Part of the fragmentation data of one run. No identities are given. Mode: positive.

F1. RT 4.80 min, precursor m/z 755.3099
84.0817 <48>, 111.0825 <53>, 183.1152 <49>, 192.1543 <53>, 195.1115 <64>, 210.9004 <49>, 229.0623 <56>, 235.1476 <48>
236.1488 <72>, 238.0862 <55>, 246.7334 <64>, 253.1559 <117>, 271.2024 <55>, 279.2430 <62>, 303.0298 <64>, 337.1076 <62>
369.9900 <67>, 382.1406 <78>, 389.0290 <64>, 389.2362 <62>, 395.1293 <53>, 395.1975 <49>, 425.2095 <69>, 439.2291 <85>
447.1859 <49>, 455.2064 <81>, 515.2170 <62>, 529.7179 <69>, 554.6865 <49>, 575.2395 <117>, 635.2554 <95>, 695.2952 <311>
696.3123 <74>, 753.3392 <53>, 753.4585 <56>, 755.3086 <999>

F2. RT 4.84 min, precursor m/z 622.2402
151.9830 <108>, 159.1167 <190>, 165.0958 <105>, 181.0870 <98>, 207.9764 <105>, 220.1461 <119>, 247.9303 <129>, 252.0843 <98>
279.1792 <112>, 281.1369 <98>, 305.1745 <132>, 307.0954 <657>, 307.1922 <237>, 309.2058 <176>, 317.6708 <125>, 333.2083 <125>
337.1046 <999>, 338.0930 <298>, 343.0895 <108>, 364.1696 <105>, 365.1398 <264>, 366.1296 <129>, 376.1408 <108>, 381.2357 <142>
415.2542 <102>, 423.1848 <115>, 513.2116 <119>, 513.2422 <102>, 515.8359 <105>, 554.5355 <129>, 583.3430 <135>, 593.5703 <129>
605.2993 <105>, 619.2226 <149>, 619.3821 <349>, 620.3477 <129>

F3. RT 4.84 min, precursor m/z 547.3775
85.0291 <142>, 128.0722 <129>, 133.0842 <107>, 155.1101 <137>, 156.9427 <77>, 167.1090 <79>, 211.1229 <85>, 223.0593 <137>
227.1403 <123>, 228.1850 <88>, 233.0793 <468>, 273.1419 <82>, 321.1014 <82>, 330.1935 <79>, 337.1055 <868>, 338.1060 <148>
359.1722 <79>, 365.1397 <77>, 379.1740 <88>, 387.1814 <104>, 387.3405 <85>, 405.2228 <93>, 417.2696 <96>, 469.0501 <82>
484.3528 <99>, 491.3192 <93>, 495.5696 <82>, 497.2928 <77>, 519.2434 <79>, 527.1080 <88>, 531.1945 <82>, 537.7700 <115>
545.2635 <129>, 545.3000 <96>, 545.3523 <482>, 547.3703 <999>

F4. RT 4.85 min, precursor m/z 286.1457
84.0755 <35>, 95.1177 <33>, 110.0738 <20>, 112.0736 <24>, 113.0781 <26>, 114.9589 <24>, 115.0538 <71>, 135.0430 <242>
139.1071 <28>, 143.0483 <81>, 149.0599 <102>, 150.0631 <21>, 151.0987 <20>, 155.0601 <20>, 155.1068 <41>, 164.0782 <47>
167.1176 <22>, 171.0442 <44>, 171.1165 <25>, 173.0230 <32>, 173.0612 <55>, 181.1331 <30>, 188.0689 <20>, 194.0233 <25>
201.0539 <690>, 202.0578 <107>, 226.1026 <29>, 227.0595 <31>, 236.0471 <20>, 241.1821 <26>, 251.1969 <24>, 259.1578 <24>
263.0221 <40>, 267.1199 <20>, 270.1657 <24>, 286.1437 <999>

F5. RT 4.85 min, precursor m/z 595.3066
123.0830 <142>, 127.0402 <59>, 151.0403 <81>, 165.0908 <85>, 180.1068 <65>, 183.1001 <71>, 185.1238 <69>, 239.0386 <67>
242.2729 <59>, 277.1397 <71>, 279.1538 <99>, 291.0869 <71>, 309.1966 <81>, 337.1051 <212>, 337.1531 <73>, 338.1107 <129>
353.2387 <63>, 365.0482 <67>, 394.2849 <67>, 400.1970 <77>, 409.2164 <87>, 413.2258 <87>, 457.1393 <73>, 461.2648 <65>
495.0704 <71>, 531.6116 <63>, 534.1695 <69>, 534.3041 <63>, 554.8749 <71>, 580.3947 <61>, 592.3981 <146>, 593.2294 <67>
593.2839 <85>, 593.3323 <380>, 593.4042 <148>, 595.3140 <999>

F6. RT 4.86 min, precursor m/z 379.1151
101.0615 <87>, 107.0891 <104>, 125.0963 <129>, 126.0949 <82>, 135.0823 <65>, 136.9285 <118>, 137.0258 <76>, 139.9958 <70>
143.1014 <53>, 145.0988 <62>, 155.0985 <62>, 171.1165 <82>, 173.0102 <56>, 183.1287 <51>, 193.1121 <84>, 195.0629 <53>
196.1086 <62>, 207.1386 <90>, 211.1613 <59>, 231.0493 <56>, 245.0711 <68>, 287.1552 <98>, 289.0127 <79>, 299.2319 <138>
309.2122 <110>, 317.1723 <73>, 319.1386 <53>, 321.1264 <65>, 326.1855 <135>, 339.0587 <65>, 342.1147 <82>, 344.1880 <73>
357.7867 <53>, 377.1883 <98>, 377.2364 <90>, 379.1113 <999>

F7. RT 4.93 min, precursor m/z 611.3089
133.0838 <36>, 138.0292 <48>, 143.0983 <39>, 197.1114 <40>, 199.0628 <36>, 199.1474 <38>, 211.0984 <40>, 231.0895 <55>
252.1039 <41>, 267.1559 <113>, 293.1352 <39>, 295.1475 <55>, 327.0355 <45>, 337.1043 <155>, 355.2607 <50>, 365.1396 <63>
366.1272 <46>, 372.1660 <39>, 387.1783 <66>, 395.2109 <51>, 397.2388 <38>, 410.2796 <48>, 414.2136 <41>, 414.2664 <68>
417.3063 <38>, 423.2038 <83>, 431.3123 <43>, 446.1298 <38>, 458.1470 <39>, 481.2095 <45>, 518.3008 <50>, 533.0482 <43>
554.3375 <43>, 608.2948 <122>, 609.3218 <216>, 611.3050 <999>

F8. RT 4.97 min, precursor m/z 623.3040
80.0223 <87>, 85.1003 <100>, 165.0890 <100>, 191.1460 <96>, 195.1181 <96>, 233.0767 <115>, 243.1606 <87>, 246.9806 <93>
249.1433 <109>, 287.1142 <84>, 291.1812 <93>, 295.0866 <84>, 306.2112 <109>, 307.1923 <90>, 317.2911 <96>, 335.2224 <100>
337.1026 <460>, 349.0446 <87>, 365.1377 <137>, 367.1680 <109>, 375.1062 <103>, 383.2244 <109>, 397.1763 <93>, 398.2289 <93>
421.2224 <84>, 435.0945 <90>, 435.1981 <84>, 470.6979 <90>, 516.1523 <84>, 548.1750 <90>, 550.3456 <109>, 558.2447 <90>
607.3210 <112>, 621.3453 <143>, 621.4178 <740>, 623.3052 <999>

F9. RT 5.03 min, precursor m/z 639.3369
149.0558 <116>, 149.1345 <60>, 154.9308 <67>, 205.1182 <50>, 226.1156 <80>, 263.0758 <57>, 267.1591 <50>, 277.1446 <54>
322.9797 <80>, 323.1890 <57>, 325.1742 <102>, 337.1007 <78>, 361.1480 <54>, 398.1424 <57>, 419.2025 <57>, 425.2896 <52>
437.1925 <81>, 438.1989 <57>, 449.1194 <59>, 452.0892 <99>, 453.2392 <88>, 512.2690 <52>, 513.2311 <55>, 520.6464 <54>
564.2803 <62>, 565.2166 <59>, 590.2437 <85>, 619.4258 <55>, 622.2032 <55>, 625.3295 <60>, 635.4299 <140>, 636.4259 <137>
637.3175 <292>, 637.3549 <220>, 637.4467 <69>, 639.3359 <999>

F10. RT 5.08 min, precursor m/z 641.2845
86.0971 <77>, 119.0498 <40>, 125.0955 <41>, 137.0567 <52>, 155.0325 <81>, 177.2051 <44>, 184.0699 <52>, 209.0529 <44>
213.1116 <70>, 215.1818 <40>, 227.0581 <182>, 227.1301 <320>, 245.0640 <168>, 263.0776 <88>, 264.0876 <86>, 301.0984 <100>
315.1218 <40>, 324.1405 <98>, 327.1915 <42>, 337.1119 <265>, 363.1119 <44>, 366.1414 <40>, 381.1288 <59>, 389.1269 <42>
401.2110 <48>, 409.2241 <41>, 437.2014 <40>, 453.1825 <292>, 454.1943 <87>, 471.1911 <154>, 609.3364 <44>, 637.4197 <47>
638.3742 <64>, 639.0322 <40>, 639.3389 <108>, 641.2819 <999>

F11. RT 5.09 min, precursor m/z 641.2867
79.0483 <91>, 101.0585 <94>, 142.9507 <125>, 169.9898 <140>, 179.0069 <88>, 184.0752 <279>, 198.0356 <131>, 213.1246 <91>
224.1389 <103>, 227.1257 <461>, 245.0700 <258>, 253.0097 <100>, 301.0955 <103>, 303.1022 <131>, 307.1858 <94>, 311.0693 <100>
315.0429 <106>, 315.1234 <109>, 324.1363 <197>, 335.2085 <158>, 337.1089 <346>, 338.1114 <109>, 343.1368 <106>, 358.9324 <97>
362.0485 <91>, 395.1847 <94>, 396.2174 <100>, 452.2101 <97>, 453.1832 <419>, 453.2220 <91>, 471.1957 <161>, 472.2038 <125>
638.3422 <112>, 639.1839 <115>, 639.3446 <319>, 641.2849 <999>

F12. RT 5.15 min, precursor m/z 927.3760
145.0988 <112>, 192.0941 <133>, 193.0982 <100>, 204.1108 <74>, 225.0549 <69>, 232.1166 <74>, 237.1284 <112>, 247.9384 <130>
318.2899 <81>, 319.1221 <78>, 321.9254 <76>, 339.2892 <69>, 373.2343 <81>, 431.2670 <69>, 445.2203 <69>, 463.3122 <78>
475.2575 <90>, 507.2387 <130>, 530.6967 <76>, 551.3289 <85>, 557.3063 <107>, 567.2529 <74>, 601.9988 <81>, 651.5576 <100>
687.2869 <116>, 732.1050 <97>, 747.3239 <100>, 749.3203 <85>, 790.9935 <123>, 791.2280 <74>, 867.3651 <197>, 904.1097 <81>
923.0174 <667>, 924.0175 <195>, 925.8082 <97>, 927.3855 <999>

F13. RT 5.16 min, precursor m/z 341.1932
79.0555 <49>, 99.0461 <60>, 105.0332 <200>, 123.0386 <39>, 123.0803 <46>, 147.1161 <49>, 149.0577 <52>, 156.0374 <50>
163.0188 <44>, 163.0743 <999>, 164.0856 <41>, 171.0699 <38>, 175.0795 <76>, 199.1444 <36>, 200.1958 <35>, 226.0584 <33>
244.0710 <33>, 245.0514 <55>, 259.0867 <36>, 268.1443 <35>, 269.1394 <36>, 282.1063 <41>, 293.2231 <49>, 297.1247 <38>
307.2236 <69>, 320.9994 <39>, 323.2346 <57>, 323.2602 <55>, 324.1501 <50>, 324.2555 <55>, 326.7162 <43>, 337.1076 <55>
339.1082 <123>, 339.2101 <43>, 339.2544 <84>, 341.1936 <416>

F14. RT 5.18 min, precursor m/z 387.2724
111.0814 <34>, 123.1117 <30>, 127.1041 <44>, 137.0995 <49>, 139.1429 <29>, 149.0041 <48>, 165.1244 <45>, 170.1072 <49>
173.0138 <38>, 173.1083 <48>, 189.1144 <39>, 190.9636 <39>, 191.1471 <38>, 210.0878 <30>, 235.1362 <30>, 241.1870 <30>
251.0785 <33>, 253.0196 <44>, 256.0719 <35>, 259.2004 <37>, 263.0822 <30>, 268.1549 <34>, 271.1606 <37>, 293.2099 <64>
298.0860 <41>, 340.2734 <30>, 341.2258 <49>, 343.8404 <42>, 351.1646 <50>, 351.7050 <34>, 367.2421 <39>, 368.2379 <41>
369.2761 <38>, 371.2235 <33>, 385.2255 <54>, 387.2715 <999>

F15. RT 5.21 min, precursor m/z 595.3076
111.0770 <90>, 139.0742 <104>, 140.1090 <107>, 146.1079 <76>, 150.1389 <112>, 176.1613 <132>, 177.0295 <191>, 177.1129 <98>
211.0952 <138>, 223.9514 <90>, 236.0124 <79>, 243.1209 <90>, 244.1425 <84>, 275.1405 <90>, 275.1785 <87>, 279.1605 <87>
281.0394 <79>, 337.0834 <79>, 338.1162 <107>, 342.0011 <87>, 361.1447 <87>, 363.2190 <81>, 407.1993 <140>, 407.2290 <118>
432.3368 <95>, 476.0969 <84>, 512.2988 <81>, 534.3883 <79>, 535.9160 <79>, 547.2546 <79>, 557.2917 <79>, 580.3609 <121>
592.3520 <154>, 592.4214 <101>, 593.3351 <449>, 595.3085 <999>

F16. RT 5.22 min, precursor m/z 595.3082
95.0501 <46>, 95.0888 <76>, 155.1072 <56>, 155.1387 <46>, 191.0213 <48>, 251.1009 <76>, 281.1333 <49>, 317.2087 <64>
335.2180 <56>, 337.0990 <51>, 339.2598 <57>, 345.1303 <80>, 346.2830 <80>, 355.2231 <54>, 381.1830 <73>, 395.2256 <48>
405.2161 <53>, 407.1921 <80>, 421.1338 <51>, 437.2263 <53>, 460.7073 <48>, 464.1388 <48>, 464.2717 <53>, 474.2860 <49>
481.2383 <48>, 499.1719 <51>, 503.2267 <56>, 538.0423 <53>, 577.3126 <48>, 579.4128 <67>, 592.3569 <53>, 592.3908 <65>
593.2579 <61>, 593.3267 <131>, 593.3651 <105>, 595.3110 <999>

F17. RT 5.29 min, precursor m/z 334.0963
105.0333 <94>, 149.0593 <999>, 150.0628 <125>, 151.0660 <10>, 179.0011 <16>, 197.0115 <32>, 215.0219 <41>, 334.0964 <462>

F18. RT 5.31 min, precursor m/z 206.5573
77.0400 <25>, 95.0490 <98>, 104.9464 <52>, 105.0341 <999>, 106.0380 <80>, 137.0139 <34>, 148.0854 <130>, 149.9864 <37>
150.9844 <67>, 160.9905 <37>, 165.1138 <93>, 168.9920 <90>, 179.0022 <179>, 180.9870 <33>, 186.0507 <47>, 194.0873 <38>
194.9755 <33>, 195.0519 <172>, 197.0123 <175>, 198.0134 <90>, 199.0357 <34>, 204.0535 <118>, 204.9665 <46>

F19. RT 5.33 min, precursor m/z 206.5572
77.0354 <52>, 105.0329 <999>, 106.0358 <165>, 124.0869 <46>, 135.1125 <65>, 143.9996 <56>, 144.0624 <95>, 148.0855 <189>
149.0860 <41>, 150.9823 <67>, 160.9809 <121>, 161.0070 <61>, 163.9399 <50>, 165.1133 <219>, 166.0909 <61>, 168.0334 <48>
179.0002 <260>, 187.0755 <67>, 195.0126 <89>, 195.0508 <137>, 196.9841 <48>, 197.0122 <358>, 198.0157 <46>, 200.9986 <59>
203.0323 <46>, 204.0560 <269>

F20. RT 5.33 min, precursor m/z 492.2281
105.0337 <96>, 149.0596 <184>, 150.0595 <17>, 160.9904 <20>, 179.0021 <43>, 197.0118 <43>, 215.0234 <30>, 285.0634 <25>
289.1245 <10>, 334.0028 <13>, 334.0961 <999>, 335.0998 <81>, 335.1674 <24>, 335.6662 <10>, 336.1525 <11>, 371.0807 <31>
389.0863 <17>, 475.1051 <82>, 476.1111 <16>

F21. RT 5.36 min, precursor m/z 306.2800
81.0662 <51>, 107.0844 <79>, 123.0471 <40>, 137.1259 <66>, 145.0634 <51>, 150.9927 <44>, 151.9877 <48>, 153.0633 <68>
155.1097 <48>, 166.1204 <64>, 176.1497 <73>, 179.0506 <40>, 183.1056 <44>, 190.9597 <59>, 194.9722 <51>, 197.0102 <46>
201.1629 <35>, 208.9970 <51>, 209.2667 <51>, 215.0281 <42>, 220.1349 <57>, 222.1849 <40>, 239.0077 <55>, 243.1716 <46>
267.0201 <62>, 289.1738 <48>, 291.1942 <35>, 304.0607 <62>, 304.2358 <37>, 304.2925 <44>, 306.2787 <999>

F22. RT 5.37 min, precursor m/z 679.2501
123.1152 <11>, 149.0573 <13>, 163.0580 <13>, 263.2377 <34>, 337.1030 <513>, 337.2713 <16>, 338.1070 <120>, 339.1130 <19>
355.2835 <28>, 356.2912 <14>, 363.2211 <22>, 363.2521 <12>, 365.1350 <999>, 365.2349 <12>, 366.1400 <148>, 367.1457 <29>
464.2788 <32>, 466.0573 <10>, 677.3764 <10>, 677.4443 <42>

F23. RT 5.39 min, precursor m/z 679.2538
109.0631 <12>, 174.0653 <12>, 175.0086 <12>, 227.1274 <31>, 239.1235 <15>, 243.1015 <21>, 245.2297 <13>, 263.2401 <20>
264.2421 <23>, 277.1496 <12>, 277.2079 <14>, 281.2393 <11>, 321.2087 <12>, 337.1047 <487>, 338.1100 <125>, 339.1166 <27>
342.1981 <12>, 362.8717 <13>, 364.2110 <16>, 365.1363 <999>, 365.2238 <13>, 366.0826 <15>, 366.1410 <217>, 366.1875 <13>
366.2452 <21>, 367.1449 <40>, 367.2496 <13>, 410.1006 <11>, 411.2297 <19>, 484.2802 <12>, 523.2591 <14>, 585.2990 <12>
597.3799 <12>, 661.3443 <13>, 677.3757 <27>, 677.4356 <52>

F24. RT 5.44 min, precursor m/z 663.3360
149.0587 <11>, 163.1133 <11>, 173.0164 <13>, 173.1365 <10>, 233.0764 <49>, 238.9065 <12>, 246.1414 <10>, 249.1148 <12>
249.1888 <11>, 263.2416 <13>, 281.2438 <27>, 288.1560 <13>, 298.1624 <11>, 315.9418 <12>, 317.2162 <11>, 331.1832 <17>
337.1048 <999>, 337.2392 <22>, 337.2772 <59>, 338.1053 <83>, 339.2493 <17>, 349.2090 <14>, 351.1203 <14>, 353.1014 <34>
353.2256 <11>, 365.1364 <23>, 369.1920 <28>, 373.2294 <12>, 424.2318 <11>, 437.2500 <11>, 451.2963 <12>, 475.2213 <15>
476.0819 <12>, 476.2365 <21>, 661.3047 <19>, 663.3365 <313>

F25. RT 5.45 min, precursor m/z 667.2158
194.0473 <10>, 217.1657 <12>, 231.0866 <18>, 233.0800 <61>, 263.2316 <15>, 277.2496 <11>, 289.1224 <10>, 319.1423 <15>
335.2176 <22>, 336.2245 <11>, 337.1045 <999>, 337.2090 <28>, 337.2717 <21>, 338.1108 <158>, 338.2398 <14>, 338.2800 <11>
339.1092 <38>, 339.2503 <104>, 339.2986 <11>, 349.1938 <25>, 351.2143 <19>, 353.0967 <89>, 355.2131 <49>, 357.2435 <10>
371.2108 <15>, 373.1586 <11>, 373.2265 <161>, 374.2232 <29>, 391.2419 <36>, 415.2502 <12>, 421.0508 <11>, 663.3519 <17>
664.3431 <54>, 664.4130 <12>, 665.2881 <12>, 665.3538 <42>

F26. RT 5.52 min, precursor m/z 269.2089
93.9747 <90>, 100.0726 <61>, 107.0879 <45>, 123.0793 <47>, 123.1156 <65>, 145.0983 <37>, 149.9928 <49>, 153.1231 <49>
173.0500 <47>, 197.0136 <33>, 201.0081 <39>, 202.0130 <45>, 210.9368 <49>, 217.1946 <35>, 219.0745 <39>, 226.0496 <41>
231.1046 <59>, 237.0296 <51>, 239.1591 <47>, 245.0691 <39>, 249.0564 <51>, 251.1645 <47>, 251.2045 <88>, 266.0827 <59>
269.2094 <999>

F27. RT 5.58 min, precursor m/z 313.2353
93.0698 <11>, 93.9047 <11>, 105.0341 <71>, 109.1017 <11>, 110.0637 <11>, 121.0683 <21>, 121.1035 <19>, 143.1007 <11>
148.0814 <11>, 149.0326 <31>, 149.0598 <999>, 150.0620 <56>, 161.0769 <13>, 171.0816 <13>, 174.1371 <15>, 175.1145 <11>
197.0007 <16>, 205.1804 <11>, 209.0508 <16>, 235.0630 <12>, 243.1809 <20>, 247.1646 <11>, 248.9774 <18>, 254.0536 <12>
258.1980 <14>, 277.2270 <13>, 281.1814 <10>, 293.2093 <46>, 294.2086 <14>, 295.2232 <14>, 313.2337 <794>

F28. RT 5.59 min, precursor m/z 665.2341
85.0953 <12>, 124.0815 <13>, 156.8813 <12>, 214.9402 <13>, 235.1259 <11>, 237.0775 <19>, 242.2879 <12>, 267.9937 <11>
336.9785 <15>, 337.0567 <18>, 337.1034 <801>, 338.1095 <185>, 338.2391 <17>, 339.1052 <22>, 339.1919 <15>, 345.2392 <14>
349.0325 <11>, 349.2226 <13>, 350.9604 <10>, 351.1205 <999>, 352.1228 <261>, 353.1299 <45>, 353.2045 <17>, 474.1451 <11>
475.5316 <11>, 491.2081 <11>, 530.3151 <14>, 532.1951 <11>, 623.3163 <12>, 641.2899 <11>, 641.3795 <12>, 647.3510 <11>
647.3921 <17>, 661.4951 <12>, 663.3456 <29>, 663.4299 <38>

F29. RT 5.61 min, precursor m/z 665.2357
95.0526 <18>, 152.0827 <17>, 179.0690 <13>, 207.0615 <15>, 213.1568 <14>, 245.1412 <17>, 253.9040 <13>, 275.0543 <15>
297.1683 <16>, 313.2246 <16>, 335.1101 <14>, 337.1041 <786>, 337.2324 <14>, 337.2719 <27>, 338.1078 <140>, 339.1161 <17>
339.2852 <13>, 351.0279 <16>, 351.1193 <999>, 351.2097 <15>, 352.1251 <152>, 353.1302 <65>, 353.2404 <16>, 365.1376 <32>
400.0384 <14>, 419.2473 <24>, 445.3257 <14>, 505.3542 <17>, 511.6723 <18>, 556.3754 <17>, 621.4053 <17>, 627.3308 <14>
661.3981 <22>, 663.2942 <19>, 663.3521 <47>, 663.4224 <21>

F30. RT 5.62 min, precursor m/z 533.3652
94.0788 <16>, 95.0844 <21>, 105.0342 <19>, 109.1046 <17>, 122.0621 <16>, 155.0119 <19>, 155.1018 <16>, 174.0961 <21>
175.0512 <18>, 183.1074 <18>, 192.1469 <18>, 205.0288 <18>, 249.1455 <18>, 251.0694 <16>, 291.1909 <18>, 318.1893 <16>
329.1403 <24>, 329.1938 <16>, 337.2358 <16>, 353.1841 <16>, 375.2465 <18>, 399.1205 <17>, 402.2804 <19>, 403.2403 <16>
415.2875 <20>, 435.1850 <18>, 464.0041 <28>, 477.3241 <30>, 485.1296 <18>, 485.2883 <16>, 513.3589 <20>, 517.1047 <20>
530.3527 <42>, 531.2718 <20>, 531.3625 <189>, 533.3692 <999>

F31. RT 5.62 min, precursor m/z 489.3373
86.0970 <20>, 95.0844 <32>, 101.0404 <19>, 119.0808 <32>, 123.0393 <16>, 129.0742 <16>, 167.1018 <19>, 172.0686 <17>
181.0416 <18>, 194.0913 <16>, 207.1387 <15>, 233.1531 <19>, 245.1336 <15>, 250.1909 <19>, 273.1046 <15>, 273.1323 <17>
280.2820 <18>, 329.1691 <15>, 333.2025 <17>, 365.1620 <19>, 376.8832 <18>, 381.6839 <18>, 383.2065 <16>, 408.0087 <28>
420.1791 <20>, 440.1373 <15>, 442.3094 <16>, 442.9969 <23>, 444.1527 <22>, 451.3881 <15>, 469.3642 <17>, 469.3979 <22>
472.2066 <17>, 487.2651 <19>, 487.3006 <50>, 489.3386 <999>

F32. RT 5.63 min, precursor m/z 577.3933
121.0988 <22>, 133.0856 <22>, 144.0636 <29>, 146.0568 <24>, 146.9738 <20>, 147.0828 <21>, 175.1081 <19>, 189.1078 <27>
190.9628 <20>, 211.1091 <24>, 225.7497 <21>, 231.1450 <22>, 233.0697 <23>, 261.1031 <44>, 265.1432 <33>, 275.1263 <23>
275.1602 <21>, 285.0640 <22>, 291.1984 <26>, 308.0639 <22>, 314.2811 <22>, 335.2195 <20>, 337.1033 <176>, 338.1080 <29>
348.1742 <20>, 349.1727 <24>, 391.2533 <26>, 401.1731 <24>, 441.2607 <22>, 489.2692 <20>, 522.7401 <21>, 534.1099 <24>
571.9778 <20>, 574.5911 <24>, 575.3228 <84>, 577.3933 <999>

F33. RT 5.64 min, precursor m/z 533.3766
105.0334 <151>, 109.0685 <86>, 139.0782 <91>, 145.1111 <91>, 149.0585 <999>, 150.0408 <63>, 155.0840 <74>, 191.0963 <63>
193.0821 <114>, 197.1286 <70>, 272.0078 <88>, 278.7002 <63>, 291.0484 <70>, 307.0750 <109>, 307.1174 <342>, 308.1257 <67>
319.1402 <65>, 321.2654 <67>, 331.2058 <63>, 337.1133 <72>, 342.2413 <77>, 351.1458 <211>, 351.3666 <63>, 352.1458 <112>
390.1864 <70>, 409.2538 <63>, 417.7023 <65>, 435.2867 <63>, 442.0870 <79>, 458.1005 <84>, 469.1916 <65>, 487.2770 <67>
513.3712 <63>, 529.3442 <86>, 531.3107 <337>, 531.3685 <514>

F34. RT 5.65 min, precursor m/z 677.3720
81.0344 <22>, 105.0655 <18>, 158.9588 <28>, 161.1320 <21>, 171.1901 <22>, 191.1760 <30>, 199.0615 <22>, 213.1140 <22>
243.0959 <40>, 243.1370 <27>, 333.1990 <24>, 337.1025 <551>, 338.1104 <47>, 339.1170 <33>, 343.1574 <29>, 362.2000 <28>
365.0783 <39>, 365.1371 <999>, 366.1428 <170>, 366.2182 <22>, 398.2687 <18>, 429.2961 <22>, 469.2317 <35>, 515.3209 <48>
516.3220 <34>, 518.3462 <20>, 560.4062 <22>, 592.9764 <24>, 600.1271 <19>, 609.3523 <20>, 627.3544 <21>, 639.3610 <25>
640.2632 <20>, 659.8482 <21>, 674.4894 <20>, 677.3671 <431>

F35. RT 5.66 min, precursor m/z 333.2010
79.0576 <31>, 81.0289 <31>, 83.0475 <25>, 85.0912 <28>, 89.0590 <39>, 95.0832 <32>, 97.1031 <23>, 99.0797 <41>
122.1041 <37>, 127.1115 <30>, 128.0697 <24>, 133.0838 <31>, 135.0431 <27>, 139.0044 <32>, 144.0741 <33>, 149.0587 <999>
150.0628 <170>, 151.0622 <28>, 152.0802 <29>, 161.0744 <31>, 178.9990 <43>, 195.1207 <55>, 215.0247 <24>, 228.9722 <23>
237.1774 <30>, 269.1511 <29>, 285.1121 <33>, 311.7023 <47>, 313.1815 <29>, 314.1794 <24>, 327.1820 <28>, 330.3914 <28>
330.8479 <40>, 331.1596 <52>, 331.1958 <217>, 333.2032 <458>

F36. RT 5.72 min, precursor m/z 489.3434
99.0794 <35>, 101.0574 <68>, 124.1089 <27>, 125.0859 <31>, 126.0908 <32>, 133.1040 <36>, 137.0231 <34>, 173.0707 <34>
175.1517 <28>, 209.0565 <28>, 209.1090 <28>, 212.0390 <34>, 213.1150 <27>, 222.1378 <28>, 232.0569 <34>, 247.2064 <36>
249.1903 <28>, 279.2298 <28>, 311.1330 <27>, 326.2727 <27>, 327.2188 <27>, 329.2073 <76>, 332.2193 <27>, 336.9570 <27>
339.1582 <38>, 347.2008 <32>, 373.2852 <28>, 395.1014 <35>, 405.6792 <28>, 444.1510 <63>, 469.1761 <29>, 473.2696 <53>
485.1386 <28>, 487.2604 <105>, 487.3291 <110>, 489.3415 <999>

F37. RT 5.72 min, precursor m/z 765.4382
147.1220 <93>, 167.1016 <72>, 175.0918 <75>, 183.0600 <80>, 205.0034 <88>, 211.0851 <106>, 231.0391 <85>, 237.1472 <72>
239.1303 <82>, 282.2839 <72>, 293.2140 <103>, 294.1024 <85>, 304.1328 <80>, 308.3031 <75>, 337.0971 <188>, 387.1538 <124>
395.2012 <131>, 438.2087 <90>, 440.2581 <90>, 479.0700 <82>, 509.2074 <80>, 519.3749 <77>, 521.2399 <85>, 525.3315 <72>
558.5502 <77>, 576.2162 <72>, 583.2373 <106>, 612.6894 <72>, 618.2073 <93>, 627.3640 <85>, 667.3436 <77>, 698.0127 <72>
717.7259 <75>, 736.9388 <90>, 763.4006 <185>, 765.4393 <999>

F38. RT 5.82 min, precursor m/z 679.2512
337.1040 <999>, 338.1064 <168>, 339.1115 <29>, 365.1355 <601>, 366.1406 <122>, 367.1404 <13>, 677.3405 <13>

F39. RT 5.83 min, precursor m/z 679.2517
337.1044 <999>, 338.1087 <247>, 339.1157 <14>, 365.1346 <627>, 366.1357 <135>, 367.1371 <27>, 676.8976 <13>

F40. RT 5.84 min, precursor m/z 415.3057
81.0688 <82>, 105.0330 <66>, 145.1024 <66>, 149.0596 <253>, 152.0597 <76>, 160.9871 <82>, 173.1359 <101>, 176.0690 <95>
181.0843 <98>, 187.1471 <82>, 189.0903 <76>, 225.1632 <79>, 235.1107 <73>, 237.2130 <85>, 274.1452 <79>, 291.1199 <82>
292.1637 <92>, 297.2492 <98>, 312.1633 <101>, 317.0427 <98>, 326.2175 <98>, 334.9604 <107>, 355.2135 <136>, 357.2727 <76>
361.2744 <85>, 369.4323 <123>, 370.6559 <85>, 372.2127 <79>, 382.2360 <73>, 396.2172 <114>, 397.2856 <70>, 413.0799 <70>
413.1827 <85>, 413.2433 <149>, 413.3619 <130>, 415.3004 <999>

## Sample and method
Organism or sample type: Homo sapiens
Acquired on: maXis
Preparation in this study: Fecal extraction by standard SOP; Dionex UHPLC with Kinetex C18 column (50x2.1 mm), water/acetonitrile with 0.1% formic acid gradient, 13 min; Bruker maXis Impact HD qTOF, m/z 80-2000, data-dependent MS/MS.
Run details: material: feces
Title: Danone fermentation study
